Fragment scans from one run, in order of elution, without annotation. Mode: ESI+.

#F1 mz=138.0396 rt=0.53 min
#m/z	Rel. Int.
134.0356	4
133.0345	100
128.9506	2
115.0240	39
103.0237	6
100.0242	5
90.9479	4
84.9597	18
84.0808	5
56.9651	11

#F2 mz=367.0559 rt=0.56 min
#m/z	Rel. Int.
338.9823	9
320.9706	31
319.9747	6
310.9867	7
293.0555	9
292.9765	100
291.9792	41
275.0459	77
270.9945	56
269.9972	21
265.0257	37
247.0148	32
237.0701	5
225.0028	6
224.0058	4
223.0031	9
206.9916	6
204.9937	6
117.0492	4
107.9980	4
90.9767	23

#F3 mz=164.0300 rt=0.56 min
#m/z	Rel. Int.
164.0301	12
158.0477	3
154.0457	2
153.0423	33
136.0351	7
135.0318	100
133.0343	3
133.0163	4
123.0402	2
123.0319	5
118.0348	7
117.0214	2
107.0006	3
105.0327	2
105.0215	12
100.0242	22
82.0137	4

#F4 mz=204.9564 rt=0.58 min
#m/z	Rel. Int.
186.9118	100
163.0264	6
90.9766	83

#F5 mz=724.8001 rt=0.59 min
#m/z	Rel. Int.
444.7698	9
386.8119	8
320.7986	9
318.8032	14
304.8249	8
302.8291	7
276.8780	8
268.8452	13
266.8496	21
258.8176	16
256.8197	13
244.8707	4
226.9512	22
218.9194	66
216.9225	100
210.8868	4
208.8907	35
206.8938	18
200.8584	4
198.8615	16
158.9641	24
114.8930	18
112.8957	41
98.9188	25
96.9218	55
90.9766	50
82.9448	39
80.9478	94

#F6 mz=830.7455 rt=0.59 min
#m/z	Rel. Int.
382.7654	6
324.8066	7
318.8027	13
314.8550	7
312.8576	7
304.8260	14
266.8492	24
264.8523	17
258.8175	21
256.8202	43
254.8226	15
232.8959	6
226.9518	7
218.9195	27
216.9225	59
208.8905	31
206.8943	36
198.8622	14
196.8650	7
158.9641	18
114.8930	32
112.8957	91
106.9503	13
98.9190	33
96.9217	93
90.9765	42
82.9448	43
80.9478	100

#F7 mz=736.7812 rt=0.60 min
#m/z	Rel. Int.
320.7995	11
318.8033	16
304.8267	4
302.8284	10
290.7640	4
288.7686	4
272.7943	9
270.7976	4
260.8438	3
258.8172	20
256.8206	23
254.8237	7
244.8701	6
232.8967	19
222.8673	13
216.9216	12
208.8894	4
200.8596	3
198.8616	15
196.8648	3
116.8906	3
114.8931	50
112.8957	100
98.9190	19
96.9217	76
90.9766	9
82.9450	17
80.9479	41

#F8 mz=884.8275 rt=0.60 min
#m/z	Rel. Int.
500.6943	3
420.7395	8
390.7067	4
388.7146	3
362.7820	3
320.8022	3
302.8285	10
274.7920	5
272.7938	22
270.7981	15
264.8521	4
258.8164	4
256.8200	14
254.8238	18
224.8653	5
222.8679	9
216.9221	13
214.8355	4
208.8904	12
206.8940	14
196.8650	4
114.8932	36
112.8957	75
98.9189	38
96.9217	100
90.9765	4
82.9451	10
80.9479	36

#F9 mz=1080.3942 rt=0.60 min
#m/z	Rel. Int.
478.7050	4
430.6960	3
419.3659	3
402.6857	3
390.7057	4
290.7646	3
288.7675	4
286.7699	3
274.7921	6
272.7950	9
256.8208	9
254.8252	3
222.8670	4
116.8906	5
114.8931	50
112.8957	100
98.9190	29
96.9218	75
82.9448	5
80.9479	16

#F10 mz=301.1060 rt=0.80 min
#m/z	Rel. Int.
268.9420	4
258.9661	3
221.0107	30
218.9948	30
213.0025	2
209.0599	44
202.9998	19
164.9845	100
135.1166	3
135.0228	3
121.1016	3
109.9152	2
95.0851	3
83.0854	3
81.0697	3
69.0698	2
57.0702	2

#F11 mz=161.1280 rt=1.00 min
#m/z	Rel. Int.
151.0451	8
149.0465	16
149.0123	3
146.9738	3
142.0860	4
141.0428	3
140.0411	100
133.0650	5
133.0346	28
131.0359	4
121.0333	19
120.0653	5
120.0142	3
118.0281	7
113.0361	3
112.0280	83
111.0088	5
105.0700	3
103.0228	24
101.0594	4
94.0176	3
93.0203	4
84.0444	3
84.0150	3
74.0601	3
72.0808	2
60.0812	2
57.0337	7

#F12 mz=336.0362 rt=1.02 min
#m/z	Rel. Int.
231.9898	3
230.0108	7
218.0071	5
217.0030	20
213.9323	6
208.0016	3
206.9948	100
198.9924	4
177.9927	11
164.9841	4
163.9768	4
157.9902	5

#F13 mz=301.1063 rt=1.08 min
#m/z	Rel. Int.
244.9501	2
244.0260	2
222.0142	3
221.0866	10
221.0106	100
209.0598	13
202.9998	22
164.9847	12
153.0406	4

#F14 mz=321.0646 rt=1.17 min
#m/z	Rel. Int.
247.0292	4
246.9797	34
229.0182	100
228.9768	40
228.0220	2
211.0074	17
199.0079	20
172.9933	2
164.9844	7
154.9821	5
149.0121	4

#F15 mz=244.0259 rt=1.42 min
#m/z	Rel. Int.
244.0253	4
221.0105	100
214.9402	2
202.9998	19
202.9702	2
164.9845	11
158.9807	2
146.9739	3

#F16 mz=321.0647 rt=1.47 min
#m/z	Rel. Int.
247.0291	3
246.9787	25
229.0184	100
228.9765	18
228.0225	7
223.9769	3
221.0105	6
211.0081	15
199.0076	16
172.9922	2
164.9847	2
149.0124	2

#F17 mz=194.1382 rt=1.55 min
#m/z	Rel. Int.
177.0069	16
167.0225	3
166.9850	17
165.9869	64
164.9846	29
163.0620	3
153.9486	10
152.9513	3
150.9901	4
150.0913	3
149.9913	12
149.0600	4
149.0121	69
148.0756	100
135.0438	23
131.0016	53
119.0357	4
112.9911	25
112.0456	9
112.0282	5
111.9685	3
109.9587	26
108.9615	5
102.0551	5
95.0855	3
89.0597	5
58.0654	6
57.0339	5

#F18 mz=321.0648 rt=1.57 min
#m/z	Rel. Int.
247.0299	2
246.9783	13
229.0667	3
229.0184	100
228.9766	12
228.0218	3
221.0116	13
211.0083	10
209.0611	2
199.0080	16
173.0397	2
172.9928	3

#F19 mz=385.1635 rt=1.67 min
#m/z	Rel. Int.
385.1642	17
311.1274	2
293.0544	4
253.0564	3
223.0754	100
205.0652	3
167.0493	6
149.0389	12
137.0394	2
135.0235	3

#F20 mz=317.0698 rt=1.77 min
#m/z	Rel. Int.
317.0708	38
269.0494	10
243.0341	100
242.0379	6
237.0646	14
235.0256	2
225.0234	9
219.0539	16
213.0232	3
211.0075	2
199.0079	5
187.0078	12
168.9978	4
157.1337	5
154.9823	2
133.0609	3
86.0965	3

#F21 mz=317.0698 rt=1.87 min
#m/z	Rel. Int.
317.0707	40
269.0497	7
243.0341	100
242.0378	5
237.0643	13
235.0263	3
225.0233	8
219.0539	15
213.0232	3
187.0080	11
168.9973	3
163.0279	3
157.1337	7
133.0602	3
86.0962	4

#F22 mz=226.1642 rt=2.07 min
#m/z	Rel. Int.
209.0117	5
208.0586	10
207.0550	11
197.0134	19
184.9480	100
183.9531	2
180.0653	12
170.9968	5
167.0344	2
166.9846	4
166.9379	4
166.1578	2
166.0587	10
165.0540	3
164.9845	24
162.9894	5
162.0542	3
161.9297	17
152.9866	11
143.9190	42
122.0685	3
121.0648	4
111.9674	3
95.0850	4
93.0700	3
88.0759	3
79.0542	3
69.0700	4

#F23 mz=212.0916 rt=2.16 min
#m/z	Rel. Int.
196.0965	17
191.0500	3
173.0390	3
172.9564	9
167.9510	4
167.0227	6
164.0708	5
151.0751	2
149.9404	100
149.0121	33
141.0003	3
136.0756	4
131.9297	65
131.0014	17
112.9910	5
90.9032	3
56.9652	3

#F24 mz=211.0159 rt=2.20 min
#m/z	Rel. Int.
188.0004	9
175.0434	2
174.0422	6
169.9898	100
164.9844	24
154.0375	2
153.0420	10
146.9738	92
136.0267	7
135.0231	11
131.9740	2
128.9635	2
123.0231	3
113.9638	5
111.9844	6
110.0600	7
101.0596	4
88.9683	4
70.9578	3
70.0651	3

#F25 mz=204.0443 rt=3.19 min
#m/z	Rel. Int.
186.1487	3
186.0338	2
181.0287	47
163.0179	100
162.0303	3
151.0181	8
145.0076	33
140.1434	5
139.9819	3
133.0075	5
121.9579	13
97.0076	3

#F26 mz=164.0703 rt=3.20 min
#m/z	Rel. Int.
164.0704	65
149.0121	13
145.0076	3
141.9651	2
141.0504	4
139.9683	2
132.0497	3
131.0015	5
123.9547	12
123.0401	11
122.0603	3
121.9579	14
118.0348	33
115.0866	25
112.0280	2
106.0368	2
105.0335	10
100.0243	100
82.0137	19

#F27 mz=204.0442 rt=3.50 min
#m/z	Rel. Int.
186.0340	2
181.0286	46
163.0179	100
151.0180	9
145.0076	32
139.9818	4
139.9692	3
133.0075	5
121.9578	15
97.0079	2

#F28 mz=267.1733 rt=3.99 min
#m/z	Rel. Int.
267.1760	100
249.1639	57
234.1396	9
225.1269	5
221.1893	3
221.1333	4
220.1234	3
209.1317	4
207.1172	18
195.1171	6
184.9515	4
183.0113	4
181.0124	5
177.0912	12
175.1116	4
159.1166	3
136.0619	3
133.1013	4
133.0646	5
119.0854	4
109.1013	5
107.0858	4
107.0492	13
95.0858	11
90.0550	6
81.0699	11
69.0700	4
67.0544	3

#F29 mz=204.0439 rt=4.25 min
#m/z	Rel. Int.
204.0445	2
186.0334	4
181.0286	44
163.0179	100
162.0309	3
151.0182	6
145.0076	33
139.9821	3
139.9682	3
133.0076	5
121.9578	22
97.0076	2

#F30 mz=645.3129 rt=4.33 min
#m/z	Rel. Int.
443.1946	100
304.1727	7
303.1707	9
282.0998	7
277.0955	50
259.0850	84
241.0754	6
206.0805	4
180.1019	2
126.0910	5

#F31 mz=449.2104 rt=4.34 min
#m/z	Rel. Int.
431.3341	17
430.3294	31
411.1960	15
407.2018	4
401.2100	19
383.2950	4
383.2007	28
372.6703	3
352.0789	3
273.2219	12
247.0916	100
235.8450	3
235.1113	3
159.1175	3
146.1045	3
136.0615	5
133.1026	3
121.1015	5

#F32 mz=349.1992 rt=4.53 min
#m/z	Rel. Int.
349.1986	87
331.1893	41
313.1790	29
303.1946	45
289.1797	20
285.1846	100
267.1744	47
257.1906	29
243.1738	18
239.1796	23
225.1637	10
201.0902	9
198.0761	10
197.1321	9
193.1225	11
167.1065	27
163.0751	12
161.0597	9
159.1167	11
151.1119	9
147.1168	14
147.0806	13
137.0960	9
135.0803	10
121.1013	12
109.1010	14
107.0855	19
105.0700	11

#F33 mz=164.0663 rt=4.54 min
#m/z	Rel. Int.
149.0122	11
141.0508	5
136.0755	2
132.0493	4
131.0018	4
123.9548	6
123.0401	15
121.9579	9
118.0349	37
115.0866	22
105.0334	7
100.0243	100
82.0137	19

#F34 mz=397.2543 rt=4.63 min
#m/z	Rel. Int.
397.2554	100
379.2437	2
349.2321	1

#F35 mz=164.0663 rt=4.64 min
#m/z	Rel. Int.
149.0121	10
141.0507	5
132.0493	3
131.0016	4
123.9547	6
123.0401	14
121.9579	7
118.0348	33
115.0865	21
105.0335	6
100.0243	100
82.0137	19

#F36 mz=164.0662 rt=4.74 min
#m/z	Rel. Int.
149.0121	12
141.0508	5
132.0491	3
131.0017	5
123.9547	6
123.0402	15
121.9578	8
118.0349	31
115.0866	23
105.0335	8
100.0243	100
82.0137	20

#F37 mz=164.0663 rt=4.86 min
#m/z	Rel. Int.
149.0121	12
141.0506	5
132.0491	3
131.0490	4
131.0016	4
123.9548	5
123.0401	14
121.9578	8
118.0348	32
115.0865	24
105.0333	6
100.0242	100
82.0137	21

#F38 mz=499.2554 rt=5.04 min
#m/z	Rel. Int.
499.2566	12
328.1428	6
310.1316	7
305.1267	100
287.1161	94
269.1054	12

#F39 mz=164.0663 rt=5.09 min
#m/z	Rel. Int.
149.0121	11
141.0508	6
132.0495	3
131.0016	5
123.9547	5
123.0402	14
121.9578	7
118.0348	33
115.0866	24
105.0335	7
100.0243	100
82.0137	20

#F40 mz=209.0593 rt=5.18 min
#m/z	Rel. Int.
209.0598	91
191.0493	7
173.0389	37
167.0123	4
163.0191	2
161.0389	9
158.0389	3
153.0338	23
149.0385	2
147.0233	4
143.9967	27
135.0232	62
133.0076	8
126.9898	3
126.9720	3
125.9862	32
125.9537	5
123.0233	16
120.9805	4
117.9595	4
102.9702	14
84.9597	100

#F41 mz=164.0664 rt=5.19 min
#m/z	Rel. Int.
149.0121	11
141.0509	6
132.0493	2
131.0015	5
123.9548	4
123.0402	14
121.9578	6
118.0349	31
115.0866	22
105.0335	7
100.0243	100
82.0138	21

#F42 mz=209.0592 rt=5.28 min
#m/z	Rel. Int.
209.0599	81
191.0496	7
173.0388	35
168.0726	3
167.0126	3
163.1481	2
161.0387	8
158.0388	2
153.0338	22
149.0388	3
147.0233	3
145.0093	2
143.9968	30
135.0232	64
133.0076	6
126.9892	2
126.9719	2
125.9863	33
125.9536	7
123.0232	15
120.9809	6
117.9593	6
102.9702	15
84.9597	100

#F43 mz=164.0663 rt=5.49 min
#m/z	Rel. Int.
149.0121	13
141.0508	6
132.0493	4
131.0015	5
123.9548	4
123.0401	16
121.9577	7
118.0348	32
115.0865	28
105.0335	7
100.0242	100
82.0137	19

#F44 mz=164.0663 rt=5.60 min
#m/z	Rel. Int.
149.0121	9
141.0507	6
132.0495	3
131.0016	4
123.9548	4
123.0401	14
121.9578	6
118.0348	31
115.0866	19
105.0335	7
100.0243	100
82.0137	18

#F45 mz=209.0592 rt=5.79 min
#m/z	Rel. Int.
209.0599	40
191.0491	3
173.0389	16
167.0124	4
162.0075	2
161.0390	4
153.0338	9
143.9968	29
135.0232	30
133.0077	2
126.9895	2
126.9720	3
125.9863	30
125.9537	5
123.0234	7
120.9805	3
117.9595	9
102.9702	14
84.9597	100

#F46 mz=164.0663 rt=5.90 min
#m/z	Rel. Int.
149.0121	9
141.0509	5
132.0493	2
131.0016	4
123.9548	4
123.0401	14
121.9577	6
118.0348	32
115.0865	18
105.0334	6
100.0242	100
82.0137	20

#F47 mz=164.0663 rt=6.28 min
#m/z	Rel. Int.
149.0121	9
141.0508	7
132.0495	4
131.0014	4
123.9549	4
123.0402	17
121.9578	6
118.0348	33
115.0866	18
105.0335	6
100.0243	100
82.0137	20

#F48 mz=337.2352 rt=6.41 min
#m/z	Rel. Int.
337.2323	94
326.1097	7
319.2252	9
301.2161	80
291.2321	100
285.2723	6
283.2051	27
273.2208	49
255.2102	28
250.8499	6
223.0076	7
191.1055	8
179.0158	30
175.1111	7
163.1483	7
161.1324	8
157.1223	8
149.1325	34
139.1115	10
135.1167	32
121.1016	24
111.1169	7
109.1008	7
107.0850	7
97.1013	12
95.0854	8
81.0702	6
69.0701	7

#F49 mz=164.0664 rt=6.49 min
#m/z	Rel. Int.
149.0121	8
141.0507	6
132.0494	4
131.0015	4
123.9549	4
123.0402	16
121.9578	4
118.0349	31
115.0866	19
105.0335	6
100.0243	100
82.0137	19

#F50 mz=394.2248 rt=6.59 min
#m/z	Rel. Int.
394.2265	10
387.8310	5
371.2096	100
353.1999	67
335.1881	20
288.9811	6
275.1162	28
261.1006	26
257.1055	42
245.1053	65
243.9342	5
243.0900	48
227.0951	60
203.0590	9
89.0603	5
78.0548	4

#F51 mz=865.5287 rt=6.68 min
#m/z	Rel. Int.
473.3229	72
473.2404	27
437.2631	37
435.2469	4
415.2796	3
82.9448	7
80.9478	100

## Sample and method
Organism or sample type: Mandrillus sphinx
MS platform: Q Exactive
Study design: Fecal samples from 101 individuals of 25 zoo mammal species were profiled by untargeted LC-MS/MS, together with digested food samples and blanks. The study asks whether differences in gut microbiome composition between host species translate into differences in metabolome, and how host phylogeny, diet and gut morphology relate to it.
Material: feces
Method: LC-MS/MS, Q Exactive, DDA
Extract: 50% methanol
Data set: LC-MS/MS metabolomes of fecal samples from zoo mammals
